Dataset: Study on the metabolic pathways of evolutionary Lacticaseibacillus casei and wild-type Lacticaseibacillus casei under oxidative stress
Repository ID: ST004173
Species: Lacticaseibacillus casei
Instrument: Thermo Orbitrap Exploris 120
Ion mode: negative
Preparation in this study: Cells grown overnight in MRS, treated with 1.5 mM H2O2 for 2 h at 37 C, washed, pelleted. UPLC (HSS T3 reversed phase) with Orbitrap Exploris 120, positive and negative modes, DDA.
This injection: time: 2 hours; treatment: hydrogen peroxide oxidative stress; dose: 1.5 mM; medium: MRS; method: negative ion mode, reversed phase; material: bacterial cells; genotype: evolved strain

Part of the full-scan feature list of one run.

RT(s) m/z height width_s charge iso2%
123 301.9702 5.8e5 6 - -
124 509.2366 1.7e6 10 - -
124 302.1358 1.6e6 3 1 -
124 129.0557 1.5e6 235 - -
124 277.0597 1.3e6 4 1 32
124 287.0885 9.1e5 3 - -
124 301.1517 7.3e5 4 1 -
124 241.0830 6.1e5 4 - -
124 421.0438 4.7e5 5 - -
124 96.9601 2.9e6 8 - -
124 346.1617 2.3e6 4 1 -
124 180.0666 8.4e5 4 - -
124 352.1642 8.3e5 4 1 32
124 406.1830 6.8e5 3 - -
124 403.1833 6.3e5 3 1 -
124 336.1565 6.2e5 3 1 -
124 428.0676 5.6e5 5 - -
124 342.1669 5.1e5 4 - -
124 600.2632 4.2e5 4 1 -
124 299.9732 1.8e6 6 - -
124 217.0299 1.7e6 7 1 -
124 419.0464 1.4e6 5 - -
124 119.0350 1.0e6 13 - -
125 274.1408 2.9e6 3 1 -
125 474.0732 7.8e5 6 - -
125 214.0721 6.1e5 4 - -
125 72.9931 9.7e5 15 - -
125 616.2586 9.3e5 4 - -
125 188.0928 6.2e5 5 - -
125 302.1722 2.6e6 3 1 -
125 341.1464 7.2e5 5 - -
125 311.0054 5.9e5 8 - -
125 471.2210 1.5e6 6 - -
125 117.0193 1.4e6 12 - -
125 289.9445 1.4e6 6 - -
125 291.9415 8.4e5 7 1 -
126 510.2398 4.6e5 9 1 -
126 91.0037 1.3e6 19 - -
126 497.2001 4.7e5 6 - -
127 694.2793 8.5e5 6 1 -
127 187.1088 5.6e5 6 - -
127 343.0782 9.1e5 6 1 -
127 117.0194 1.1e6 7 - -
127 359.1571 1.1e6 5 1 -
127 374.1568 5.9e5 5 - -
128 71.0138 7.5e5 8 - -
130 115.0401 7.3e5 8 - -
130 96.9601 2.4e6 8 - -
131 626.2432 9.0e5 8 1 -
131 235.0725 1.2e6 4 - -
132 119.0350 8.7e5 3 - -
132 88.0040 6.3e5 4 - -
132 112.9857 6.9e5 5 - -
132 288.1566 2.1e6 4 1 -
133 301.1518 9.0e5 4 1 -
133 258.1460 8.5e5 4 - -
133 72.9931 6.2e5 1 - -
134 248.0332 7.9e5 4 1 31
134 212.0565 2.1e6 4 1 -
134 119.0350 8.3e5 4 - -
134 387.1886 5.0e5 4 - -
134 112.9861 6.3e5 2 - -
135 72.9931 7.1e5 3 - -
135 88.0040 6.7e5 4 - -
136 102.9488 4.6e5 36 - -
136 117.0194 1.0e6 5 - -
136 201.1245 6.4e5 3 1 -
136 160.8421 2.8e6 34 - -
136 71.0138 6.4e5 6 - -
136 244.1304 2.3e6 4 - -
137 164.8362 9.0e5 34 - -
137 122.0248 5.0e5 11 - -
137 296.1253 6.4e5 9 - -
138 332.1464 2.4e6 4 1 2
138 235.9262 1.2e6 50 - -
138 213.0882 1.0e6 5 1 -
138 115.0401 6.4e5 14 - -
138 162.8391 2.6e6 34 - -
138 187.8610 4.4e5 28 - -
139 112.9856 7.0e5 5 - -
139 284.1617 5.7e5 6 1 -
139 346.1618 1.9e6 5 1 -
139 96.9696 1.5e6 2 - -
139 467.1902 1.1e6 7 1 5
139 121.0295 5.1e5 16 - -
141 277.0830 2.4e6 5 1 -
141 101.0244 2.2e6 84 - -
141 198.9364 1.4e6 40 - -
141 388.1719 1.0e6 4 1 -
141 373.1728 4.2e5 5 - -
141 288.1565 1.1e6 4 - -
141 88.0040 6.8e5 9 - -
142 190.9285 2.0e6 39 - -
142 467.2253 6.2e5 7 1 -
143 146.9386 1.5e6 39 - -
143 371.1935 5.8e5 6 1 -
143 683.2640 4.5e5 8 - -
143 222.0772 1.7e6 6 1 -
143 302.1358 7.6e5 4 1 -
144 72.9931 9.2e5 8 - -
144 119.0350 7.6e5 10 - -
145 113.0244 1.2e6 2 - -
145 286.1773 6.8e5 4 1 -
145 96.9696 1.5e6 6 - -
145 430.1943 9.9e5 5 1 -
145 428.2150 1.1e6 6 - -
145 525.2317 6.0e5 7 - -
145 360.1774 6.0e5 4 1 -
145 351.1438 5.5e5 4 1 33
145 326.1359 9.0e5 7 - -
145 121.0295 5.3e5 3 - -
146 91.0036 1.3e6 5 - -
146 231.1350 7.0e5 4 - -
146 71.0138 6.4e5 6 - -
146 217.1194 1.6e6 4 1 -
146 330.1671 1.5e6 4 1 -
146 274.1409 5.4e5 4 1 -
146 117.0193 1.0e6 27 - -
147 96.9601 2.0e6 3 - -
147 354.1305 8.1e5 7 1 -
147 287.0336 4.8e5 4 1 -
147 332.1827 1.3e6 4 1 -
147 156.0666 1.3e6 5 - -
147 112.9993 4.9e5 10 - -
148 293.1143 3.1e6 4 1 -
148 96.9698 1.5e6 2 - -
148 96.9602 1.8e6 3 - -
148 113.0244 1.1e6 5 - -
148 201.0881 5.4e5 5 - -
149 349.1616 7.4e5 5 1 -
149 88.0040 6.2e5 4 - -
149 121.0295 4.7e5 2 - -
149 112.9861 6.2e5 3 - -
150 314.1358 1.3e6 6 1 -
150 443.2260 1.2e6 4 - -
150 272.1616 9.1e5 4 - -
150 115.0401 6.4e5 12 - -
150 91.0036 1.2e6 2 - -
151 318.1671 1.8e6 4 1 -
151 89.0258 6.2e5 1 - -
151 403.1834 4.7e5 5 1 -
151 207.9312 4.4e5 45 - -
151 113.0245 1.1e6 1 - -
151 429.2103 9.1e5 5 1 8
151 244.1303 9.1e5 5 - -
151 121.0295 5.2e5 9 - -
152 309.1093 1.9e6 5 - -
152 301.1518 8.5e5 4 1 -
152 119.0350 7.2e5 10 - -
152 91.0036 1.3e6 1 - -
153 91.0039 9.9e5 2 - -
153 390.0819 3.5e6 11 1 -
153 96.9698 1.3e6 2 - -
153 359.1571 5.6e5 4 1 -
153 736.2899 4.3e5 6 1 -
153 316.1515 2.0e6 5 1 -
153 72.9931 9.3e5 10 - -
154 71.0138 5.7e5 39 - -
154 385.9296 4.4e5 5 1 -
154 291.0987 1.7e6 5 - -
154 96.9696 1.5e6 2 - -
154 316.1878 5.2e5 4 1 -
155 245.1143 2.7e6 3 1 -
155 325.0129 5.3e5 5 1 -
155 96.9601 1.7e6 5 - -
155 259.1300 1.5e6 4 1 -
155 227.1036 4.9e5 4 - -
155 91.0038 1.2e6 2 - -
155 113.0244 1.1e6 96 - -
156 197.8080 1.5e6 15 - -
156 195.8109 1.2e6 14 - -
156 199.8051 7.0e5 13 - -
157 119.0350 7.4e5 2 - -
158 112.9861 6.3e5 2 - -
158 355.1622 8.6e5 5 - -
158 302.1722 5.6e5 4 1 -
158 331.1622 5.5e5 4 1 -
158 460.2050 5.1e5 5 1 -
159 398.2045 1.7e6 8 - -
159 96.9696 1.4e6 19 - -
159 351.1409 8.4e5 5 1 -
159 366.5595 5.0e5 8 - -
159 474.1845 4.3e5 5 - -
160 119.0350 6.8e5 71 - -
160 385.2092 4.7e5 7 - -
160 611.2798 1.1e6 8 1 -
160 373.1728 4.7e5 4 1 -
161 399.1885 4.2e5 6 1 -
161 96.9601 1.5e6 3 - -
162 360.1776 1.4e6 3 1 -
162 598.2846 5.1e5 3 1 -
162 431.1785 8.8e5 4 1 -
163 410.1682 1.8e6 5 1 -
163 344.1826 8.6e5 5 - -
163 72.9931 7.5e5 10 - -
163 88.0040 6.4e5 79 - -
164 642.2930 7.4e5 5 1 9
164 100.0040 5.3e5 23 - -
164 274.1410 1.1e6 3 1 -
164 554.2582 6.9e5 4 1 -
